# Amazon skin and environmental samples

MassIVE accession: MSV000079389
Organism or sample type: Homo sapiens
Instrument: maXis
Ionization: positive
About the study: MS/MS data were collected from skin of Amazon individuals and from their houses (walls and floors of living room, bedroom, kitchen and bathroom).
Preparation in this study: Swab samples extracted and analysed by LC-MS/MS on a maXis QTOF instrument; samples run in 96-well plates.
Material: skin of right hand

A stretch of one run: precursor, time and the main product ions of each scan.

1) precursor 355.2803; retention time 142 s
127.1098 (14)
141.0504 (12)
161.1310 (11)
174.9568 (15)
183.0951 (15)
184.1491 (16)
195.0983 (10)
197.0804 (17)
199.0612 (10)
211.0622 (17)
218.0831 (15)
225.1159 (21)
233.0881 (17)
252.0933 (18)
253.1360 (17)
258.0496 (14)
265.0617 (18)
270.9196 (12)
275.0484 (12)
282.0358 (9)
293.1065 (12)
295.1147 (9)
297.0405 (14)
297.2462 (27)
304.0818 (14)
334.0772 (18)
353.2169 (13)
355.2811 (100)

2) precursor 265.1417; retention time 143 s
95.0881 (24)
97.0986 (17)
99.0417 (22)
104.9153 (16)
109.1001 (37)
111.1183 (22)
121.0624 (15)
128.9837 (17)
144.0530 (19)
156.9716 (17)
160.0628 (19)
167.9805 (22)
182.9828 (16)
198.1031 (16)
207.1073 (48)
209.0741 (18)
219.0294 (17)
219.0912 (15)
223.0253 (19)
223.1738 (16)
224.0954 (18)
227.1742 (19)
233.0821 (24)
235.9927 (25)
247.1620 (18)
263.1158 (16)
263.1490 (23)
265.1390 (100)

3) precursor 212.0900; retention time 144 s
99.0457 (38)
109.0648 (44)
121.0996 (31)
125.9827 (39)
130.0886 (100)
133.1080 (35)
138.9711 (23)
140.0488 (28)
148.0871 (42)
149.0976 (35)
153.0905 (31)
159.0383 (30)
163.0343 (19)
165.1250 (18)
166.0562 (44)
167.0774 (31)
170.9801 (46)
175.1436 (35)
177.0933 (33)
179.0644 (25)
181.1240 (21)
186.9873 (21)
189.0454 (19)
193.1208 (39)
194.1672 (35)
195.1039 (99)
204.9211 (31)
212.0915 (70)

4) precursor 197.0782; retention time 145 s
95.0488 (43)
107.0458 (71)
108.0933 (55)
119.0844 (61)
123.0412 (44)
127.0045 (49)
135.0802 (44)
137.0606 (61)
140.0454 (66)
144.0435 (58)
145.0952 (44)
146.0619 (51)
151.0446 (64)
151.0752 (59)
155.0714 (100)
156.9642 (32)
157.1311 (41)
166.1100 (52)
179.0777 (73)
181.0919 (65)
181.1155 (54)

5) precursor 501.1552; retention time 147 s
83.0872 (16)
107.0829 (17)
133.1027 (19)
152.0444 (14)
155.1092 (17)
185.0811 (14)
225.1119 (26)
247.1590 (15)
249.1099 (14)
255.1263 (17)
261.1278 (17)
265.1524 (18)
275.0914 (14)
278.1465 (18)
295.1147 (13)
299.1076 (14)
299.1480 (15)
301.1412 (19)
311.2533 (16)
327.1335 (17)
333.0570 (15)
369.1182 (14)
381.1350 (20)
388.1061 (14)
395.0534 (14)
397.0633 (16)
485.1664 (15)
501.1582 (100)

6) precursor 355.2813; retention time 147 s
127.1143 (15)
138.0609 (15)
153.0930 (14)
169.0464 (18)
171.0607 (18)
171.2037 (16)
180.1034 (24)
183.0958 (16)
187.0743 (17)
194.0529 (18)
197.0888 (16)
223.0937 (17)
225.0667 (16)
243.0940 (16)
254.2919 (14)
280.0829 (14)
283.1488 (14)
285.1830 (20)
291.0918 (23)
309.1049 (16)
311.0653 (15)
313.3134 (15)
315.1706 (16)
320.9425 (18)
335.9986 (16)
337.1650 (19)
340.1657 (14)
355.2832 (100)

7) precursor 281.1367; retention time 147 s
109.0669 (46)
122.0333 (34)
123.0844 (46)
143.0479 (59)
149.0213 (100)
150.0239 (33)
157.0714 (47)
160.0603 (37)
163.1486 (34)
165.0612 (47)
171.0009 (32)
179.1389 (32)
184.0628 (34)
205.0827 (57)
208.0779 (34)
215.1426 (41)
219.1413 (33)
220.1077 (38)
223.0940 (76)
224.0271 (33)
241.0680 (36)
259.0598 (37)
263.0808 (33)
264.1466 (45)
265.0359 (33)
265.1498 (48)
268.0670 (42)
279.0657 (40)

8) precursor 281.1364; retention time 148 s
97.0673 (26)
130.0312 (35)
134.0586 (27)
145.0163 (30)
149.0238 (45)
150.0274 (67)
151.0973 (56)
155.1068 (28)
159.0784 (25)
167.1442 (27)
168.0424 (30)
176.0314 (37)
181.0855 (25)
203.1208 (25)
206.0953 (25)
217.0363 (26)
218.9295 (34)
221.0821 (26)
223.0581 (39)
223.0965 (30)
223.1293 (31)
241.0989 (31)
250.0528 (30)
252.0839 (37)
259.0559 (32)
263.1414 (34)
277.0800 (35)
281.1373 (100)

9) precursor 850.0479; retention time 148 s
153.0266 (18)
159.0835 (24)
216.1411 (26)
285.1528 (22)
292.9706 (19)
303.0858 (20)
304.1824 (22)
339.9348 (18)
360.9672 (18)
371.0956 (25)
387.0259 (18)
398.1058 (19)
433.1440 (17)
451.9538 (18)
453.9513 (22)
476.1053 (21)
512.5964 (29)
523.2829 (17)
557.6599 (17)
588.9545 (23)
675.9677 (35)
696.1071 (18)
730.4408 (21)
807.9957 (100)
808.9984 (52)
810.0188 (23)
844.7678 (23)
850.0500 (64)

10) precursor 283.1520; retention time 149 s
89.0603 (11)
97.0986 (13)
99.0437 (27)
101.0601 (11)
116.0323 (13)
125.0939 (11)
129.0921 (12)
130.0675 (14)
131.1079 (12)
137.0583 (16)
143.0177 (15)
153.1298 (13)
167.1074 (15)
183.1173 (15)
184.1060 (10)
212.0599 (14)
215.0580 (17)
223.1006 (32)
223.1280 (17)
251.0858 (12)
252.0744 (10)
252.9874 (10)
259.0470 (15)
261.0699 (14)
265.1388 (11)
265.2171 (12)
267.1616 (11)
283.1525 (100)

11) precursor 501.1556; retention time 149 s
160.9872 (14)
189.1519 (15)
191.1449 (14)
207.0296 (18)
207.0725 (16)
209.1571 (15)
215.1601 (16)
218.1242 (15)
223.0924 (25)
225.1055 (14)
233.1580 (21)
235.9316 (15)
238.1139 (18)
241.1421 (17)
257.0956 (14)
263.1298 (15)
267.1665 (16)
281.1352 (26)
282.0960 (16)
283.1186 (13)
283.1465 (23)
284.0929 (14)
297.1331 (15)
326.2675 (13)
341.2188 (13)
349.0745 (13)
367.1042 (19)
501.1584 (100)

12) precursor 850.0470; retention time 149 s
127.0359 (21)
230.9201 (19)
240.8890 (22)
245.9352 (20)
248.9248 (26)
291.0734 (28)
331.1477 (18)
339.9502 (20)
342.9323 (20)
353.1573 (22)
411.0371 (24)
413.0993 (19)
499.1289 (21)
501.1603 (34)
532.1700 (20)
545.9430 (20)
546.6353 (21)
559.0858 (27)
563.9549 (23)
620.7021 (20)
647.2352 (20)
673.2246 (21)
789.6937 (28)
807.9265 (21)
808.0009 (100)
808.9982 (41)
847.0342 (19)
850.0495 (33)

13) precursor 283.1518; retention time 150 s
79.0176 (15)
95.0895 (12)
97.1017 (15)
109.1022 (12)
133.0844 (13)
135.0825 (11)
141.0883 (11)
144.9660 (12)
148.1210 (27)
161.0749 (13)
167.0414 (14)
173.0190 (12)
173.1105 (13)
175.1173 (12)
177.1594 (12)
204.0512 (13)
205.1192 (13)
207.0983 (12)
219.1031 (12)
222.1119 (20)
223.1405 (14)
239.0351 (12)
242.0197 (12)
248.8590 (11)
265.1444 (21)
266.1437 (15)
267.1252 (11)
283.1507 (100)

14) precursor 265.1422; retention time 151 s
95.0844 (18)
131.1102 (15)
137.0955 (15)
137.1398 (15)
139.0404 (20)
145.1000 (16)
151.1095 (17)
156.9642 (14)
159.1085 (16)
187.0172 (15)
187.1124 (15)
193.0862 (17)
195.0123 (16)
209.0167 (18)
209.0770 (18)
213.0976 (16)
217.0878 (17)
219.1413 (15)
223.0759 (15)
231.1347 (18)
236.0997 (21)
236.1455 (15)
239.0413 (15)
241.0372 (17)
247.0371 (17)
249.1092 (26)
250.1590 (15)
265.1412 (100)

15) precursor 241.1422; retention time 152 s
87.0456 (52)
97.0301 (56)
99.0418 (49)
107.0849 (67)
124.0466 (44)
125.1050 (62)
137.0955 (51)
145.1048 (41)
153.0929 (46)
155.0720 (41)
158.0870 (42)
163.1536 (39)
166.1689 (43)
167.1082 (44)
172.0961 (73)
182.0804 (51)
197.0720 (54)
201.1818 (40)
207.1383 (51)
213.0453 (47)
215.0609 (38)
217.0394 (45)
219.0589 (44)
222.1534 (49)
223.0989 (48)
223.1424 (51)
225.1621 (61)
241.1403 (100)

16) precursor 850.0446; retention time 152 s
133.1027 (28)
180.1194 (26)
185.0864 (30)
237.1516 (24)
257.1530 (29)
258.0816 (31)
263.1652 (42)
274.1623 (24)
306.1758 (24)
362.2259 (36)
363.2065 (27)
371.1606 (25)
397.0632 (24)
409.0565 (24)
413.7379 (24)
418.8203 (29)
438.3686 (28)
477.0513 (24)
513.1636 (26)
515.3231 (24)
523.1555 (37)
568.1069 (28)
589.3597 (27)
627.1028 (26)
676.9747 (32)
683.4279 (24)
807.9999 (100)
850.0446 (32)

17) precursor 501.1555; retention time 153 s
127.0695 (8)
133.1015 (12)
137.0989 (8)
169.0981 (7)
193.1594 (7)
195.0261 (8)
199.0669 (9)
215.0872 (9)
223.0521 (8)
249.1052 (8)
255.1231 (9)
268.1650 (7)
276.1673 (7)
283.0785 (9)
283.1558 (10)
284.1531 (10)
285.1662 (11)
290.1090 (8)
298.1449 (10)
301.1492 (9)
307.1018 (8)
310.1788 (7)
337.0635 (8)
343.9970 (7)
377.0784 (7)
413.9240 (8)
499.1975 (13)
501.1550 (100)

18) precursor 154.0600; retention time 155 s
83.0891 (55)
93.0342 (57)
95.0837 (34)
99.0794 (43)
107.0851 (47)
109.0669 (29)
113.9368 (34)
123.0435 (65)
124.0511 (38)
125.0584 (36)
125.0895 (39)
126.0631 (48)
127.0359 (61)
130.1151 (57)
135.0848 (42)
137.0945 (44)
154.0587 (100)

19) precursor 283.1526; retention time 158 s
81.0343 (8)
86.1004 (8)
89.0603 (8)
99.0457 (9)
103.0745 (10)
107.0828 (9)
123.0456 (10)
127.1457 (10)
137.0676 (11)
137.0978 (9)
155.0671 (9)
175.0357 (10)
181.0865 (10)
183.0985 (9)
184.9891 (9)
187.0797 (8)
187.1123 (12)
189.0863 (9)
201.1282 (10)
219.1442 (9)
221.1648 (11)
225.1025 (10)
247.2058 (9)
251.1252 (9)
265.1425 (14)
267.1340 (9)
267.1583 (10)
283.1518 (100)

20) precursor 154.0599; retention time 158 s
93.0687 (48)
95.0507 (88)
96.0534 (29)
101.0261 (64)
106.9964 (83)
109.0129 (57)
109.1001 (50)
111.0440 (37)
111.0817 (65)
113.0219 (55)
113.9644 (24)
118.0648 (34)
123.0478 (51)
127.0372 (55)
135.0825 (41)
138.0492 (52)
139.0390 (48)
142.0510 (22)
154.0590 (100)

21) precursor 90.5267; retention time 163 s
76.4377 (2)
77.6102 (11)
79.0189 (100)
88.0233 (37)
90.5241 (22)

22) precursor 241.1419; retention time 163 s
93.0668 (18)
99.0462 (18)
121.0658 (19)
123.0795 (32)
124.0887 (20)
125.1018 (26)
137.0952 (28)
139.0721 (33)
139.1117 (24)
152.0763 (22)
160.0704 (17)
172.0973 (33)
173.1210 (20)
177.1303 (19)
178.1292 (19)
179.0671 (20)
179.1017 (23)
181.0892 (19)
181.1240 (21)
183.0986 (17)
183.1846 (18)
195.1317 (17)
206.1210 (19)
221.0732 (20)
223.1323 (33)
225.1169 (18)
225.1459 (17)
241.1416 (100)

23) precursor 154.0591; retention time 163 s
79.0529 (38)
93.0725 (31)
95.0480 (79)
97.0634 (37)
109.0695 (27)
113.9687 (46)
119.0823 (42)
125.0962 (39)
127.0381 (43)
131.9721 (29)
135.0779 (62)
137.0932 (31)
151.0313 (31)
154.0562 (100)

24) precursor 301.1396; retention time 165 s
95.0876 (31)
112.0413 (32)
116.0678 (30)
135.0808 (34)
139.1188 (32)
149.0515 (29)
159.0760 (31)
171.1256 (30)
183.0313 (31)
183.0986 (32)
194.1415 (30)
195.0650 (31)
196.0798 (35)
199.1259 (35)
202.1077 (29)
207.0955 (32)
215.0322 (29)
216.0709 (45)
216.1196 (39)
222.0899 (42)
232.1453 (30)
239.0936 (30)
240.0875 (32)
241.1607 (35)
243.1233 (30)
266.1699 (31)
277.0767 (38)
301.1379 (100)

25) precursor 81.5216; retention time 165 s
79.0194 (100)

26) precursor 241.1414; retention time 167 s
101.0601 (49)
107.0857 (52)
123.0832 (46)
138.1030 (51)
139.0766 (87)
139.1118 (46)
143.1122 (59)
149.0977 (100)
152.0592 (54)
163.0776 (60)
165.1302 (54)
167.1045 (46)
173.1054 (51)
175.0674 (56)
180.1248 (52)
181.0509 (92)
181.0848 (51)
181.1161 (44)
189.1357 (48)
200.1399 (48)
207.1392 (83)
213.0948 (45)
217.0188 (50)
221.1117 (46)
223.0849 (45)
223.1295 (57)
225.1525 (47)
241.1384 (56)

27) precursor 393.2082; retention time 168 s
127.1144 (18)
128.0688 (15)
130.1310 (15)
132.0544 (13)
149.0253 (14)
151.0957 (16)
157.9697 (15)
162.0940 (14)
171.0270 (15)
193.0766 (15)
195.1323 (15)
199.0755 (14)
201.0917 (15)
207.1012 (13)
210.1109 (14)
211.0624 (15)
223.1295 (26)
232.9912 (14)
254.1019 (14)
261.1440 (14)
324.1919 (16)
329.2297 (13)
329.2983 (15)
353.1837 (15)
359.2206 (15)
361.1600 (15)
375.1278 (13)
393.2119 (100)

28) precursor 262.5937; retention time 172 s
99.0437 (15)
109.0627 (18)
125.0939 (15)
149.1316 (14)
153.0942 (18)
163.1095 (14)
165.0611 (15)
167.1031 (15)
176.1184 (14)
183.1093 (18)
185.0883 (15)
185.0982 (23)
187.1123 (16)
190.0690 (17)
203.0693 (14)
205.0890 (15)
209.1486 (25)
218.0736 (15)
227.0844 (16)
230.0689 (18)
230.1564 (15)
236.0818 (15)
241.1637 (16)
242.0815 (14)
243.0816 (16)
251.0830 (100)
260.0944 (14)
261.0475 (14)

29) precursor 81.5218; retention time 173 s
79.0158 (100)
79.4529 (19)

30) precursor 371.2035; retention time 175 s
122.0355 (36)
123.0787 (34)
133.1021 (56)
134.1070 (31)
137.0964 (61)
145.0545 (40)
149.1389 (36)
172.0945 (40)
182.0751 (35)
187.0688 (34)
191.1422 (100)
192.1426 (65)
200.9929 (32)
209.1530 (32)
222.1178 (37)
243.0320 (33)
272.1449 (70)
273.1133 (36)
295.1353 (34)
296.1847 (34)
327.1731 (32)
332.0492 (35)
333.2072 (32)
346.1353 (34)
350.0818 (33)
351.2081 (34)
369.2280 (99)
369.2920 (59)

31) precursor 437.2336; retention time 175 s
107.0479 (8)
161.0680 (7)
167.9780 (9)
173.1027 (7)
182.1421 (9)
202.0795 (7)
209.1173 (12)
212.0686 (9)
219.0060 (7)
221.1619 (7)
224.0300 (7)
240.1213 (7)
251.1264 (8)
267.1571 (10)
278.1200 (7)
293.0590 (6)
304.1838 (9)
318.7027 (8)
329.1141 (8)
331.0682 (7)
331.1514 (7)
349.1674 (9)
363.2331 (7)
375.1507 (7)
405.1937 (9)
420.2048 (7)
435.2039 (11)
437.2349 (100)

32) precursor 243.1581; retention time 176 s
83.0891 (51)
105.0742 (37)
111.0838 (80)
119.0869 (40)
123.0822 (64)
134.0470 (37)
137.0946 (37)
143.1121 (37)
149.0952 (64)
162.0965 (42)
163.0343 (37)
163.0775 (56)
171.1205 (37)
177.0562 (38)
180.1354 (48)
191.1120 (44)
192.0888 (41)
193.1235 (37)
194.1304 (46)
199.0249 (40)
200.1708 (38)
207.1368 (100)
211.0969 (38)
223.0907 (40)
227.1281 (44)
235.0622 (47)
235.1140 (37)
243.1572 (62)

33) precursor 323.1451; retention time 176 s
95.0546 (32)
111.1194 (40)
121.1018 (34)
139.0562 (31)
152.0420 (34)
168.9585 (39)
178.0496 (42)
179.0644 (49)
181.0852 (35)
190.1376 (35)
199.0613 (37)
201.1113 (33)
210.9670 (35)
211.0652 (39)
222.0586 (30)
233.1580 (43)
237.1180 (33)
239.0689 (34)
243.1436 (31)
250.0773 (30)
257.1244 (37)
263.1298 (40)
277.0601 (30)
287.1436 (31)
299.0312 (38)
305.1481 (45)
309.1608 (33)
323.1480 (100)

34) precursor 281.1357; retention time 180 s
85.0283 (19)
95.0836 (21)
100.0434 (21)
100.9961 (18)
113.0621 (21)
121.0351 (23)
123.0412 (19)
125.0961 (21)
137.0350 (25)
147.0800 (18)
150.0312 (18)
162.0787 (23)
165.0952 (23)
180.1487 (19)
181.8203 (20)
182.0777 (19)
192.1136 (24)
193.0737 (20)
199.0949 (20)
207.1240 (21)
211.0536 (19)
214.0912 (18)
221.0729 (19)
225.1055 (19)
229.1231 (19)
245.0475 (19)
262.2244 (22)
281.1389 (100)

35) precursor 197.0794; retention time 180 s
105.0661 (18)
107.0869 (21)
114.1278 (29)
116.9764 (19)
119.0866 (25)
124.0887 (21)
132.0840 (13)
133.1004 (22)
134.0608 (26)
136.0802 (16)
137.0582 (27)
140.0841 (27)
143.1073 (15)
147.0100 (19)
152.1032 (18)
153.0536 (28)
154.0858 (16)
155.0720 (23)
155.1017 (19)
164.0665 (20)
176.0630 (28)
178.1318 (23)
179.1097 (35)
179.1522 (10)
181.1266 (16)
185.0756 (20)
191.1119 (23)
197.0765 (100)

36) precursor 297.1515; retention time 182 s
83.0890 (42)
95.0816 (43)
99.0476 (34)
116.9656 (42)
125.0866 (36)
133.1049 (41)
134.0723 (37)
169.0540 (35)
179.1095 (38)
211.0764 (73)
211.0968 (55)
219.0792 (54)
224.0894 (45)
237.0925 (63)
238.0892 (35)
239.0834 (100)
243.9904 (35)
250.0970 (35)
257.0796 (43)
257.2513 (92)
258.2539 (57)
261.1446 (41)
267.0843 (40)
268.0672 (35)
279.1390 (48)
280.1525 (42)
281.1378 (46)
295.1521 (49)

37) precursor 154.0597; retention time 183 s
95.0890 (16)
101.0181 (14)
107.0334 (8)
107.0890 (18)
109.0647 (15)
110.0385 (17)
111.0816 (29)
112.0770 (16)
114.0365 (13)
121.0405 (14)
121.1039 (13)
127.0367 (13)
127.1075 (12)
128.0394 (13)
131.0533 (18)
137.0582 (14)
137.0920 (14)
140.0040 (14)
142.0533 (13)
151.0336 (12)
154.0587 (100)

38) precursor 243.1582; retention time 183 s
92.0607 (52)
98.0707 (71)
99.0433 (51)
101.0640 (57)
105.0742 (54)
109.1000 (46)
125.0950 (48)
143.1120 (52)
152.0419 (47)
153.0953 (85)
162.1014 (48)
163.0393 (43)
163.1129 (62)
168.1428 (99)
169.1187 (49)
171.1017 (81)
182.0481 (46)
183.1022 (80)
191.1091 (57)
199.1117 (55)
207.1022 (100)
207.1375 (58)
219.1000 (51)
222.0822 (59)
224.1638 (50)
229.0598 (47)
235.0864 (51)
243.1559 (84)

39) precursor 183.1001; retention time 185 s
95.0449 (19)
97.9684 (18)
99.0815 (21)
105.0702 (19)
107.0911 (18)
109.0648 (18)
110.0219 (25)
110.0720 (17)
123.0434 (17)
123.0804 (22)
125.0591 (20)
137.0955 (22)
141.0670 (26)
141.9594 (30)
145.0521 (25)
149.0564 (26)
155.1047 (22)
156.0092 (20)
159.0659 (22)
159.9706 (24)
163.0572 (25)
165.0912 (39)
165.1301 (20)
167.1074 (38)
169.0774 (24)
170.0595 (20)
173.0085 (19)
183.1015 (100)

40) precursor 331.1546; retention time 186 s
87.0475 (48)
113.1388 (42)
133.0821 (38)
151.0722 (74)
151.0914 (50)
169.0826 (79)
174.9700 (39)
182.0831 (38)
183.0788 (69)
184.0737 (43)
189.0952 (41)
199.0165 (43)
211.0748 (100)
214.0942 (40)
237.0323 (42)
237.0982 (79)
242.1774 (40)
244.1211 (53)
249.0851 (56)
253.0848 (64)
261.1150 (42)
267.1731 (39)
277.1255 (65)
279.1620 (41)
295.1318 (94)
298.1072 (42)
313.1436 (49)
320.0987 (39)

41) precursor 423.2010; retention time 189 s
133.0659 (32)
135.0778 (26)
167.0694 (100)
168.0732 (34)
173.1198 (25)
181.0921 (28)
193.0887 (40)
220.1753 (30)
224.0715 (30)
225.1113 (28)
241.1419 (26)
249.1756 (26)
263.1216 (30)
264.1238 (28)
265.1524 (29)
281.1383 (32)
282.0537 (29)
292.1644 (31)
297.0746 (28)
299.1376 (26)
307.1539 (28)
312.1565 (36)
327.1639 (28)
349.1894 (27)
351.1537 (28)
387.1761 (52)
405.1909 (58)
421.2239 (26)

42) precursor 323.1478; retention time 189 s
93.0667 (27)
107.0506 (32)
109.0668 (27)
111.0795 (27)
143.1120 (29)
148.0821 (25)
153.0953 (27)
165.0585 (26)
181.0480 (31)
189.0643 (26)
205.0775 (32)
213.0800 (24)
225.1232 (46)
227.1232 (37)
245.1563 (26)
249.1160 (30)
255.1230 (30)
258.0814 (25)
259.0692 (24)
271.1650 (24)
287.1232 (27)
289.1783 (25)
292.0692 (28)
304.1371 (24)
305.1378 (40)
307.1432 (29)
321.1357 (76)
323.1444 (100)

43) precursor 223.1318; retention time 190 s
97.9900 (35)
99.0457 (32)
109.0627 (31)
109.1064 (39)
110.9832 (45)
111.0795 (35)
117.0409 (38)
119.0865 (36)
125.0917 (35)
131.0874 (38)
137.0931 (33)
139.0718 (35)
142.1315 (45)
145.0976 (38)
146.0474 (47)
159.9722 (40)
160.0552 (42)
161.0957 (38)
163.1180 (39)
165.1286 (55)
201.0718 (45)
201.0971 (86)
202.0935 (31)
204.0852 (39)
207.1401 (33)
208.1179 (32)
209.1373 (51)
223.1309 (100)

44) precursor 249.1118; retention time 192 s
112.9923 (6)
123.0831 (7)
128.0647 (6)
147.0816 (6)
157.0647 (9)
159.0802 (8)
167.1030 (5)
170.0727 (5)
174.0927 (5)
177.0614 (6)
179.1071 (5)
186.1861 (5)
187.0729 (14)
188.1143 (5)
188.1443 (5)
188.8895 (5)
189.0562 (5)
189.0911 (9)
203.0726 (6)
204.0720 (11)
205.0822 (6)
216.0474 (6)
218.0932 (6)
231.1178 (6)
231.1244 (6)
232.1057 (10)
234.9920 (5)
249.1121 (100)

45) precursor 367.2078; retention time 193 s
99.0813 (9)
107.0893 (10)
113.0578 (9)
150.0920 (11)
183.1005 (9)
191.1384 (9)
199.0921 (10)
206.0923 (11)
211.0939 (9)
218.1300 (9)
231.0137 (9)
236.1356 (13)
242.1463 (10)
251.0873 (10)
251.1377 (12)
261.1020 (12)
263.1136 (9)
268.0998 (11)
293.0963 (12)
293.1746 (10)
308.1303 (10)
309.1687 (9)
349.2033 (11)
351.2172 (9)
354.0543 (9)
360.2308 (9)
365.1952 (28)
367.2101 (100)

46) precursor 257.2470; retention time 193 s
83.0492 (36)
89.0592 (46)
95.0836 (48)
103.0743 (41)
123.1250 (36)
125.1003 (53)
135.1138 (41)
137.1001 (40)
158.1270 (38)
163.1536 (38)
167.1056 (39)
176.0603 (56)
179.0856 (37)
179.1415 (38)
182.1528 (44)
188.1743 (37)
195.1371 (39)
198.1199 (41)
215.2067 (37)
217.0567 (36)
221.1122 (50)
221.1322 (40)
229.0448 (40)
235.0651 (48)
237.1148 (41)
241.0710 (50)
241.1204 (37)
257.2448 (100)

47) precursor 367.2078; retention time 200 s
87.0475 (10)
135.0848 (10)
161.0604 (9)
167.1108 (9)
168.9120 (10)
169.1213 (10)
183.1012 (9)
191.1422 (16)
193.0903 (11)
193.1621 (11)
195.1400 (13)
201.0982 (9)
211.0890 (12)
212.1438 (14)
226.0849 (9)
233.1531 (15)
236.1397 (35)
249.0189 (9)
272.1137 (10)
292.1646 (11)
294.1388 (10)
297.1503 (10)
333.2103 (11)
349.1960 (15)
350.2083 (10)
365.1576 (19)
365.1925 (39)
367.2088 (100)

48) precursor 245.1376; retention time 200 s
93.0687 (35)
99.0433 (34)
99.0813 (32)
101.0583 (52)
109.0710 (30)
109.1022 (53)
110.0720 (46)
120.0801 (38)
137.1328 (30)
157.0340 (33)
158.9932 (30)
166.0613 (32)
168.0475 (36)
169.1162 (30)
172.0983 (100)
175.0568 (36)
177.0668 (40)
183.1012 (32)
186.1138 (64)
194.0916 (38)
198.1794 (60)
198.9996 (37)
200.0667 (30)
209.1109 (35)
210.0555 (38)
214.0835 (37)
223.0796 (34)
224.1044 (42)

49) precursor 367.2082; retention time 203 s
85.0301 (10)
121.0971 (8)
123.0412 (8)
147.0823 (9)
167.1415 (8)
193.0847 (8)
198.1395 (9)
201.1056 (8)
206.0717 (8)
213.8846 (9)
217.1211 (12)
233.1579 (9)
245.0698 (8)
265.1166 (9)
280.1292 (8)
283.1285 (9)
291.1968 (8)
302.2160 (8)
307.1574 (10)
313.1831 (8)
323.2543 (9)
347.1866 (13)
349.1886 (13)
351.2240 (9)
363.0208 (8)
365.1525 (17)
365.1953 (27)
367.2085 (100)

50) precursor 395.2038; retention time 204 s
89.0697 (34)
123.0434 (36)
125.0984 (60)
144.0864 (39)
149.0248 (36)
149.1000 (48)
167.0742 (39)
188.1017 (36)
202.0794 (36)
206.1260 (34)
210.1189 (34)
211.1200 (34)
213.0627 (41)
221.0423 (36)
237.0720 (42)
251.1158 (37)
251.1945 (33)
262.1599 (58)
279.1221 (39)
287.0526 (33)
290.1394 (46)
335.0408 (34)
375.2892 (36)
376.0637 (33)
377.3266 (37)
379.2317 (33)
393.1956 (85)
395.2043 (100)

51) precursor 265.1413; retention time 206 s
99.0437 (8)
107.0489 (7)
113.0980 (6)
123.0792 (9)
123.1228 (4)
137.0629 (5)
148.0870 (5)
161.1007 (4)
172.1041 (5)
173.0588 (5)
177.1435 (6)
189.0890 (8)
190.0624 (5)
194.0860 (5)
202.1105 (6)
204.0795 (5)
205.0862 (8)
205.1118 (5)
207.1497 (5)
209.1174 (16)
221.1115 (5)
229.1455 (4)
236.1129 (5)
247.0901 (7)
247.1332 (7)
249.1098 (9)
249.1478 (19)
265.1408 (100)
